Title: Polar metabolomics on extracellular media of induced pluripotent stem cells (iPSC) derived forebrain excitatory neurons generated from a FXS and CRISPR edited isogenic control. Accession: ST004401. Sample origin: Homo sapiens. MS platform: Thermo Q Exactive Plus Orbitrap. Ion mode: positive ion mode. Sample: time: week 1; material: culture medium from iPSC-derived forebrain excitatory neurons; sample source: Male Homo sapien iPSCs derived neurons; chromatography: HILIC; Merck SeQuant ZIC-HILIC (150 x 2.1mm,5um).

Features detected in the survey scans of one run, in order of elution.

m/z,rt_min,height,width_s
181.097,10.95,2.3e4,20
164.082,10.95,1.9e4,37
212.084,10.98,6.0e4,15
465.926,10.98,4.8e4,9
350.932,10.98,4.3e4,12
481.903,10.98,3.1e4,9
368.942,10.98,2.6e4,6
190.071,10.98,2.5e4,9
264.884,10.98,2.4e4,12
234.149,10.98,2.3e4,19
203.184,10.98,2.3e4,16
142.939,11.00,3.4e5,23
70.066,11.00,2.3e5,20
292.942,11.00,1.3e5,16
118.082,11.00,8.5e4,53
470.881,11.00,6.1e4,12
366.909,11.00,5.2e4,12
391.958,11.00,3.8e4,12
195.113,11.00,2.5e4,9
154.053,11.00,2.4e4,9
374.941,11.00,2.3e4,13
103.055,11.00,1.8e4,13
260.001,11.02,9.9e4,25
174.076,11.02,9.3e4,16
198.080,11.02,7.0e4,20
396.913,11.02,5.7e4,16
166.014,11.02,5.2e4,19
215.094,11.02,3.3e4,23
252.977,11.02,2.5e4,9
412.891,11.02,2.4e4,15
192.102,11.02,2.3e4,99
290.269,11.02,2.1e4,18
118.069,11.02,1.9e4,16
276.964,11.05,7.5e4,18
183.965,11.05,7.3e4,23
221.008,11.05,6.6e4,23
162.076,11.05,2.5e4,18
405.913,11.05,2.4e4,13
309.964,11.05,2.3e4,10
167.082,11.05,2.2e4,67
401.869,11.07,6.1e4,20
212.106,11.07,5.5e4,23
338.924,11.07,4.1e4,19
220.916,11.07,3.2e4,13
228.123,11.07,2.8e4,20
238.180,11.07,2.5e4,9
190.134,11.07,2.1e4,13
285.200,11.07,1.8e4,12
262.888,11.10,1.9e5,22
202.997,11.10,1.9e5,23
244.024,11.10,1.1e5,25
297.897,11.10,9.2e4,20
322.946,11.10,3.9e4,19
281.920,11.10,3.9e4,20
194.137,11.10,3.5e4,57
358.233,11.10,2.7e4,15
185.128,11.10,2.5e4,26
104.037,11.10,2.2e4,23
326.280,11.10,2.2e4,26
218.975,11.12,1.6e5,23
224.979,11.12,1.2e5,12
212.084,11.12,5.2e4,18
382.837,11.12,5.1e4,20
354.026,11.12,4.1e4,23
319.879,11.12,3.6e4,6
417.846,11.12,3.6e4,19
429.279,11.12,3.3e4,25
242.175,11.12,2.2e4,12
164.921,11.15,1.9e5,13
240.956,11.15,8.2e4,13
303.902,11.15,4.3e4,7
180.138,11.15,2.9e4,76
199.930,11.15,2.4e4,7
164.128,11.17,7.7e4,22
223.945,11.17,6.9e4,10
239.923,11.17,5.2e4,10
284.870,11.17,4.3e4,10
204.913,11.17,4.0e4,10
205.086,11.17,3.3e4,99
238.888,11.17,2.8e4,10
119.049,11.17,2.6e4,19
156.070,11.17,2.5e4,10
222.911,11.19,4.2e4,9
104.071,11.22,3.5e5,19
118.099,11.22,2.3e4,19
74.104,11.22,2.2e4,18
123.081,11.22,2.1e4,25
197.128,11.24,2.4e4,19
122.060,11.24,2.1e4,28
96.064,11.27,4.3e4,64
152.082,11.27,4.2e4,77
200.041,11.27,3.5e4,64
168.113,11.27,2.4e4,34
71.069,11.27,2.4e4,26
108.081,11.27,2.4e4,25
199.042,11.27,2.2e4,10
81.070,11.27,1.9e4,9
143.011,11.29,2.5e4,31
113.060,11.29,2.0e4,20
304.937,11.29,2.0e4,22
120.093,11.32,1.8e4,15
106.053,11.34,3.1e4,20
169.072,11.34,2.5e4,45
121.084,11.34,2.1e4,32
104.037,11.34,2.0e4,25
283.165,11.36,2.7e4,51
183.113,11.36,2.5e4,23
288.979,11.36,1.8e4,15
117.139,11.36,1.7e4,13
582.273,11.39,2.8e4,39
278.988,11.39,2.2e4,9
189.160,11.41,6.1e4,16
300.969,11.41,2.8e4,35
250.093,11.41,2.3e4,15
224.114,11.41,2.2e4,9
222.921,11.44,4.4e4,74
405.199,11.44,2.9e4,73
153.066,11.44,2.6e4,61
209.129,11.44,2.3e4,31
140.997,11.44,1.9e4,35
160.133,11.44,1.8e4,15
142.948,11.46,1.0e5,80
118.083,11.46,8.2e4,15
201.973,11.46,6.2e4,79
203.184,11.46,2.7e4,12
429.279,11.46,2.6e4,9
112.089,11.46,1.6e4,10
182.093,11.49,2.7e4,38
134.081,11.49,2.5e4,45
105.074,11.49,2.4e4,42
213.123,11.49,2.2e4,29
118.099,11.49,2.1e4,16
228.123,11.49,2.0e4,19
188.092,11.49,1.9e4,9
223.955,11.51,5.2e4,76
220.925,11.51,3.4e4,80
168.102,11.51,2.8e4,132
154.948,11.51,2.6e4,19
183.028,11.51,2.3e4,26
174.112,11.51,1.9e4,15
221.017,11.51,1.8e4,10
75.100,11.53,4.6e5,19
244.902,11.53,2.1e4,45
221.023,11.53,1.6e4,10
104.071,11.56,3.4e5,6
141.051,11.56,2.5e5,121
70.066,11.56,2.4e5,35
133.097,11.56,2.2e5,19
124.041,11.56,1.7e5,42
181.031,11.56,6.9e4,74
217.950,11.56,6.2e4,73
118.075,11.56,2.8e4,20
81.070,11.56,2.4e4,13
160.116,11.56,2.1e4,17
183.169,11.56,2.0e4,13
164.930,11.58,9.8e4,74
185.128,11.58,2.5e4,39
280.162,11.58,2.4e4,6
188.942,11.58,2.2e4,62
286.238,11.58,1.8e4,17
149.071,11.61,3.6e4,80
195.113,11.61,2.8e4,16
196.133,11.61,1.8e4,13
301.147,11.61,1.6e4,12
157.108,11.63,3.7e4,33
260.912,11.63,3.5e4,73
113.035,11.63,2.2e4,32
234.149,11.63,2.1e4,13
219.983,11.63,1.6e4,13
104.071,11.66,3.4e5,6
96.081,11.66,2.3e5,38
202.922,11.66,1.1e5,74
216.066,11.66,2.4e4,17
200.165,11.66,2.1e4,10
311.269,11.66,2.0e4,16
242.914,11.66,1.9e4,15
199.176,11.66,1.7e4,19
146.980,11.68,1.8e5,32
275.091,11.68,3.0e4,77
167.093,11.68,2.1e4,17
113.110,11.68,1.7e4,19
212.986,11.70,2.6e4,76
168.077,11.70,2.3e4,10
122.007,11.73,1.3e5,79
257.930,11.73,2.7e4,76
126.128,11.73,2.3e4,16
104.071,11.75,3.4e5,20
203.007,11.75,9.5e4,79
197.129,11.75,2.9e4,10
187.945,11.75,1.9e4,13
83.061,11.78,2.9e5,45
118.082,11.78,9.1e4,39
181.097,11.78,2.4e4,7
160.116,11.78,2.1e4,36
77.071,11.78,1.9e4,7
156.042,11.80,1.1e5,94
274.057,11.80,3.0e4,71
163.098,11.80,2.8e4,22
232.040,11.80,2.7e4,77
124.004,11.80,2.5e4,68
74.118,11.80,1.9e4,32
70.066,11.83,2.3e5,19
218.984,11.83,7.4e4,76
220.040,11.83,3.6e4,103
118.074,11.83,3.5e4,86
206.025,11.83,3.1e4,48
189.135,11.83,3.1e4,19
204.066,11.83,2.9e4,16
202.108,11.83,2.8e4,71
83.050,11.83,2.1e4,9
278.202,11.83,2.0e4,19
153.091,11.83,1.9e4,17
199.108,11.83,1.9e4,9
186.912,11.85,4.0e4,61
212.106,11.85,3.6e4,7
186.149,11.85,2.9e4,99
199.041,11.85,2.5e4,35
238.144,11.85,2.5e4,20
107.049,11.85,2.3e4,39
173.992,11.85,2.0e4,20
210.113,11.87,4.4e4,135
257.148,11.87,3.1e4,64
165.071,11.87,2.9e4,61
253.965,11.87,2.4e4,13
213.123,11.87,2.4e4,22
123.081,11.87,2.2e4,26
188.107,11.87,2.2e4,20
198.124,11.87,1.6e4,19
238.898,11.90,3.1e4,64
172.146,11.90,2.3e4,19
130.098,11.90,2.2e4,23
221.017,11.90,2.0e4,19
167.107,11.90,1.8e4,13
187.108,11.92,2.3e4,20
120.093,11.92,1.5e4,22
123.007,11.95,2.1e4,17
118.075,11.97,3.4e4,16
173.129,11.97,3.0e4,35
188.129,11.97,2.8e4,62
286.237,11.97,2.2e4,13
170.129,11.97,1.8e4,15
316.188,11.97,1.8e4,10
195.974,11.99,8.4e4,77
182.118,11.99,1.7e4,12
219.989,12.02,3.0e4,71
241.180,12.02,2.9e4,42
198.007,12.02,2.5e4,29
190.134,12.02,2.0e4,16
121.065,12.02,1.8e4,13
234.918,12.04,4.2e4,61
154.948,12.04,2.7e4,41
212.033,12.04,2.6e4,67
81.070,12.04,2.2e4,22
122.060,12.04,1.9e4,10
155.982,12.07,6.8e4,81
142.052,12.07,4.0e4,64
194.940,12.07,2.4e4,65
160.133,12.07,2.1e4,35
219.983,12.07,1.7e4,12
100.112,12.09,4.0e5,203
238.180,12.09,2.5e4,45
358.233,12.09,2.4e4,55
290.034,12.09,2.2e4,35
174.113,12.09,2.1e4,33
192.175,12.09,1.8e4,10
182.081,12.09,1.6e4,16
124.041,12.12,1.7e5,22
120.972,12.12,1.0e5,77
96.958,12.12,7.9e4,79
429.278,12.12,3.0e4,64
268.893,12.12,2.8e4,65
196.133,12.12,2.0e4,17
228.123,12.12,1.9e4,15
195.113,12.12,1.9e4,22
201.160,12.14,3.6e4,112
417.377,12.14,3.4e4,134
172.146,12.14,2.4e4,10
340.268,12.14,2.1e4,9
94.046,12.16,2.7e4,26
183.169,12.16,2.5e4,22
108.056,12.16,1.9e4,33
167.082,12.16,1.9e4,16
203.956,12.19,4.3e4,70
236.897,12.19,3.4e4,70
71.069,12.19,2.6e4,29
165.071,12.19,2.3e4,16
183.029,12.19,1.9e4,23
186.944,12.21,1.4e5,74
197.008,12.21,9.3e4,77
162.929,12.21,7.5e4,76
168.946,12.21,3.2e4,20
106.053,12.21,2.5e4,17
221.023,12.21,2.0e4,12
199.176,12.21,1.8e4,15
314.269,12.21,1.7e4,12
239.932,12.24,4.0e4,71
175.090,12.24,3.5e4,36
88.079,12.24,2.7e4,19
204.066,12.24,2.7e4,20
143.011,12.24,2.1e4,32
108.081,12.24,2.1e4,26
136.950,12.26,8.0e4,74
226.936,12.26,5.6e4,65
220.920,12.26,4.9e4,77
118.099,12.26,2.6e4,52
167.107,12.26,2.1e4,17
286.238,12.26,1.9e4,16
74.103,12.29,3.1e4,19
261.946,12.29,3.0e4,39
84.056,12.29,2.3e4,20
118.123,12.31,4.0e4,55
160.097,12.31,3.7e4,141
206.025,12.31,2.7e4,12
103.055,12.31,2.6e4,19
105.074,12.31,2.5e4,29
117.139,12.31,2.2e4,7
170.925,12.31,1.7e4,19
118.090,12.33,8.6e4,90
171.959,12.33,5.0e4,77
88.073,12.33,2.9e4,10
128.144,12.33,2.8e4,134
373.321,12.33,2.1e4,7
79.022,12.36,2.1e4,16
185.129,12.36,2.1e4,12
116.062,12.38,3.8e4,62
162.076,12.38,3.2e4,41
158.137,12.38,2.8e4,22
199.041,12.38,2.7e4,12
175.131,12.38,2.6e4,15
358.233,12.38,2.3e4,9
97.085,12.38,2.0e4,36
131.086,12.41,4.2e5,339
118.083,12.41,8.1e4,42
324.217,12.41,3.6e4,70
74.077,12.43,2.2e4,42
326.280,12.43,2.0e4,10
315.039,12.45,2.7e4,13
200.201,12.45,2.3e4,84
70.066,12.48,2.4e5,7
198.113,12.48,2.2e5,29
252.157,12.48,7.4e4,20
283.043,12.48,4.7e4,9
210.076,12.48,2.7e4,9
444.237,12.48,2.6e4,12
113.060,12.48,2.5e4,19
234.134,12.50,3.4e5,19
273.142,12.50,1.4e5,19
212.084,12.50,6.7e4,41
83.086,12.50,4.5e4,59
197.129,12.50,4.0e4,30
208.170,12.50,3.6e4,174
150.091,12.50,3.3e4,129
77.071,12.50,3.2e4,13
183.113,12.50,2.4e4,16
104.037,12.50,2.4e4,14
107.049,12.50,2.3e4,16
215.139,12.53,2.2e5,22
182.085,12.53,9.0e4,33
267.059,12.53,3.9e4,30
156.150,12.53,3.7e4,65
204.066,12.53,3.4e4,20
171.109,12.53,2.9e4,10
192.102,12.53,2.7e4,22
227.102,12.53,2.7e4,29
140.997,12.53,2.3e4,20
267.113,12.55,7.7e4,25
252.048,12.55,4.0e4,23
399.157,12.55,2.7e4,20
244.059,12.55,2.5e4,10
189.123,12.55,2.1e4,10
238.144,12.55,2.1e4,9
210.109,12.57,2.1e5,27
359.164,12.57,1.1e5,19
118.083,12.57,8.5e4,26
147.118,12.57,8.5e4,17
216.123,12.57,5.4e4,22
365.105,12.57,4.9e4,23
131.083,12.57,4.3e4,22
251.054,12.57,4.2e4,19
228.119,12.57,3.6e4,32
216.066,12.57,3.3e4,36
199.116,12.57,3.2e4,14
483.275,12.57,3.1e4,9
210.113,12.57,3.0e4,27
289.053,12.57,3.0e4,12
162.097,12.57,2.9e4,35
169.072,12.57,2.8e4,29
147.065,12.57,2.8e4,40
286.237,12.57,2.7e4,20
209.075,12.60,2.0e5,33
226.086,12.60,1.8e5,27
353.147,12.60,1.1e5,20
251.135,12.60,8.4e4,27
265.139,12.60,8.4e4,27
413.164,12.60,4.4e4,22
179.118,12.60,3.4e4,42
107.071,12.60,3.3e4,115
169.095,12.62,3.1e5,16
315.188,12.62,2.3e5,16
101.108,12.62,1.1e5,27
